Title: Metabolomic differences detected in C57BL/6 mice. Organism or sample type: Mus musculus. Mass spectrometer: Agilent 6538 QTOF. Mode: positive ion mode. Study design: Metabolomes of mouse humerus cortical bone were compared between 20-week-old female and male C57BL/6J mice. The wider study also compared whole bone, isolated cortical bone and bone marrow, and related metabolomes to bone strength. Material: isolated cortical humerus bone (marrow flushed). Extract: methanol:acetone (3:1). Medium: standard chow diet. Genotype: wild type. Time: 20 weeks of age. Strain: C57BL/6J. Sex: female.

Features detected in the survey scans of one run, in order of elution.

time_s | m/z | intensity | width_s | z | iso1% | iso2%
263 | 635.865 | 2.0e3 | 5 | - | - | -
263 | 1072.655 | 2.0e3 | 25 | - | - | -
263 | 965.762 | 1.9e3 | 12 | - | - | -
263 | 1096.662 | 1.9e3 | 29 | 1 | 93 | 88
263 | 810.730 | 1.8e3 | 7 | - | - | -
263 | 745.826 | 1.8e3 | 7 | - | - | -
263 | 767.764 | 1.8e3 | 16 | - | - | -
263 | 1164.651 | 1.8e3 | 14 | - | - | -
263 | 1123.677 | 1.8e3 | 20 | - | - | -
263 | 1007.749 | 1.8e3 | 25 | - | - | -
263 | 311.904 | 1.6e3 | 10 | - | - | -
263 | 1258.634 | 1.6e3 | 11 | - | - | -
263 | 829.794 | 1.6e3 | 7 | - | - | -
263 | 893.709 | 1.5e3 | 23 | - | - | -
263 | 1112.638 | 1.5e3 | 10 | - | - | -
263 | 741.767 | 1.4e3 | 14 | - | - | -
265 | 394.869 | 7.2e3 | 18 | - | - | -
265 | 572.833 | 5.9e3 | 11 | - | - | -
265 | 598.833 | 5.7e3 | 19 | - | - | -
265 | 582.856 | 5.6e3 | 19 | 1 | 36 | -
265 | 652.397 | 5.3e3 | 11 | 2 | 69 | -
265 | 656.792 | 4.2e3 | 22 | 1 | 43 | 44
265 | 530.847 | 4.1e3 | 20 | - | - | -
265 | 614.810 | 4.0e3 | 41 | - | - | -
265 | 650.843 | 3.7e3 | 22 | 1 | 59 | -
265 | 902.730 | 3.7e3 | 23 | 1 | 71 | -
265 | 203.929 | 3.5e3 | 20 | - | - | -
265 | 659.889 | 3.4e3 | 8 | - | - | -
265 | 954.744 | 3.4e3 | 20 | - | - | -
265 | 452.824 | 3.3e3 | 12 | - | - | -
265 | 808.740 | 3.3e3 | 38 | - | - | -
265 | 525.891 | 3.0e3 | 26 | - | - | -
265 | 740.754 | 2.5e3 | 19 | - | - | -
265 | 930.738 | 2.5e3 | 29 | - | - | -
265 | 457.900 | 2.5e3 | 22 | - | - | -
265 | 986.699 | 2.4e3 | 30 | 1 | 77 | -
265 | 326.883 | 2.3e3 | 22 | - | - | -
265 | 836.741 | 2.2e3 | 7 | - | - | -
265 | 1080.692 | 2.2e3 | 26 | - | - | -
265 | 878.727 | 2.1e3 | 35 | - | - | -
265 | 835.745 | 2.1e3 | 8 | - | - | -
265 | 981.748 | 2.1e3 | 25 | - | - | -
265 | 1074.740 | 2.1e3 | 18 | 1 | 90 | -
265 | 934.684 | 2.0e3 | 34 | - | - | -
265 | 269.917 | 2.0e3 | 10 | - | - | -
265 | 1216.659 | 1.9e3 | 16 | - | - | -
265 | 593.873 | 1.9e3 | 19 | - | - | -
265 | 677.841 | 1.9e3 | 11 | - | - | -
265 | 813.812 | 1.8e3 | 18 | - | - | -
265 | 881.801 | 1.8e3 | 7 | - | - | -
265 | 1206.628 | 1.7e3 | 18 | 1 | 90 | -
265 | 1233.643 | 1.6e3 | 7 | - | - | -
265 | 479.843 | 1.3e3 | 7 | - | - | -
266 | 462.855 | 8.0e3 | 19 | - | - | -
266 | 190.908 | 7.1e3 | 15 | - | - | -
266 | 640.812 | 5.4e3 | 12 | - | - | -
266 | 478.830 | 5.4e3 | 14 | - | - | -
266 | 750.783 | 4.8e3 | 19 | - | - | -
266 | 337.902 | 4.3e3 | 15 | - | - | -
266 | 870.781 | 3.7e3 | 20 | - | - | -
266 | 260.892 | 3.5e3 | 14 | - | - | -
266 | 126.124 | 3.2e3 | 29 | - | - | -
266 | 1038.703 | 3.2e3 | 22 | 1 | 68 | -
266 | 850.722 | 2.5e3 | 35 | - | - | -
266 | 918.709 | 2.4e3 | 31 | 1 | 68 | -
266 | 726.773 | 2.1e3 | 10 | - | - | -
266 | 897.780 | 2.1e3 | 25 | - | - | -
266 | 1300.616 | 1.8e3 | 11 | - | - | -
266 | 405.892 | 1.7e3 | 7 | - | - | -
266 | 522.809 | 1.6e3 | 7 | - | - | -
266 | 1248.614 | 1.5e3 | 10 | - | - | -
266 | 632.782 | 1.4e3 | 8 | - | - | -
267 | 160.127 | 7.7e3 | 10 | - | - | -
267 | 124.920 | 5.1e3 | 18 | - | - | -
267 | 410.847 | 4.3e3 | 20 | - | - | -
267 | 104.958 | 3.6e3 | 44 | - | - | -
267 | 757.353 | 3.2e3 | 10 | - | - | -
267 | 649.912 | 3.1e3 | 8 | - | - | -
267 | 694.375 | 2.2e3 | 12 | - | - | -
267 | 738.455 | 2.2e3 | 10 | 2 | 88 | -
267 | 683.803 | 1.6e3 | 11 | - | - | -
269 | 207.982 | 7.4e3 | 8 | - | - | -
269 | 169.168 | 6.9e3 | 42 | - | - | -
269 | 223.140 | 6.3e3 | 10 | - | - | -
269 | 141.134 | 5.7e3 | 19 | - | - | -
269 | 292.208 | 5.2e3 | 8 | - | - | -
269 | 185.162 | 4.2e3 | 10 | - | - | -
269 | 314.187 | 4.2e3 | 14 | - | - | -
269 | 312.033 | 4.1e3 | 4 | - | - | -
269 | 746.444 | 3.4e3 | 7 | - | - | -
269 | 658.406 | 2.8e3 | 7 | 2 | 62 | -
269 | 168.156 | 2.6e3 | 22 | - | - | -
269 | 494.806 | 2.4e3 | 11 | - | - | -
269 | 202.175 | 2.0e3 | 7 | - | - | -
269 | 218.170 | 1.9e3 | 7 | - | - | -
269 | 163.125 | 1.9e3 | 20 | - | - | -
269 | 276.869 | 1.9e3 | 10 | - | - | -
269 | 281.005 | 1.2e3 | 5 | - | - | -
270 | 310.218 | 7.4e3 | 7 | - | - | -
270 | 188.065 | 7.1e3 | 8 | - | - | -
